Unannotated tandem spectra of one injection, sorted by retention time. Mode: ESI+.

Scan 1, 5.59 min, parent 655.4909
peak_mz = { 61.4956, 62.7568, 90.2675, 98.5974, 110.7399, 206.3857, 206.4094, 319.0102, 352.5195, 655.4914 };
intensity = { 5, 6, 6, 6, 5, 43, 20, 7, 6, 100 };

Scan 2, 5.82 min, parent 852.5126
peak_mz = { 86.0967, 184.0734, 201.0582, 219.1741, 292.7894, 349.4011, 386.7650, 416.1776, 604.7238, 852.5053 };
intensity = { 28, 100, 6, 56, 7, 6, 7, 10, 9, 44 };

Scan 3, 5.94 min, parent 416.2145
peak_mz = { 61.9434, 74.0175, 107.9616, 112.0988, 119.0857, 120.0892, 207.2579 };
intensity = { 4, 4, 3, 3, 100, 52, 9 };

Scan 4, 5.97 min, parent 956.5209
peak_mz = { 76.9745, 86.0968, 146.9811, 257.0128, 292.0918, 637.4796, 638.1704, 761.4683, 820.5455 };
intensity = { 3, 28, 8, 4, 3, 91, 4, 20, 100 };

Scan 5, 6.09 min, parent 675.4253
peak_mz = { 86.0969, 125.0001, 184.0732, 185.0768, 186.0775, 675.4197 };
intensity = { 14, 7, 100, 30, 16, 37 };

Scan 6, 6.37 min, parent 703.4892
peak_mz = { 182.1193, 184.0731, 208.2348, 208.2550, 703.4912 };
intensity = { 6, 57, 11, 26, 100 };

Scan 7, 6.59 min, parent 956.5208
peak_mz = { 86.0969, 146.9821, 180.8789, 309.0405, 313.2729, 482.4935, 637.4788, 761.4713, 820.5468 };
intensity = { 28, 16, 4, 5, 4, 4, 85, 16, 100 };

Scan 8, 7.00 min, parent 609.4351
peak_mz = { 95.9618, 181.0583, 241.0911, 413.4795, 609.4365 };
intensity = { 5, 68, 40, 5, 100 };

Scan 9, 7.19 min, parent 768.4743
peak_mz = { 73.8870, 89.0605, 113.0526, 160.9580, 171.0803, 178.8717, 184.0739, 207.0747, 207.0986, 251.7359, 517.2481, 723.4140 };
intensity = { 4, 4, 3, 3, 100, 3, 8, 17, 8, 3, 5, 15 };

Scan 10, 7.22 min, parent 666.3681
peak_mz = { 57.0705, 70.8763, 98.9556, 136.1769, 147.1163, 150.1748, 223.0516, 279.1154, 347.2975, 368.8554, 384.1475, 509.1825, 621.3077, 666.3621 };
intensity = { 8, 5, 6, 5, 9, 5, 21, 13, 5, 7, 6, 12, 100, 21 };

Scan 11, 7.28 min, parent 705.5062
peak_mz = { 67.1738, 91.5761, 117.5240, 163.9505, 206.6614, 206.6845, 705.5063 };
intensity = { 6, 5, 5, 6, 12, 44, 100 };

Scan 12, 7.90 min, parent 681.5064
peak_mz = { 119.0854, 309.9207, 359.8598, 508.0330, 681.5063 };
intensity = { 20, 5, 5, 5, 100 };

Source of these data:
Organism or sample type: Homo sapiens
Mass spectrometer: Q-Exactive HF
This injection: treatment: after mindfulness training; time: after training
Title: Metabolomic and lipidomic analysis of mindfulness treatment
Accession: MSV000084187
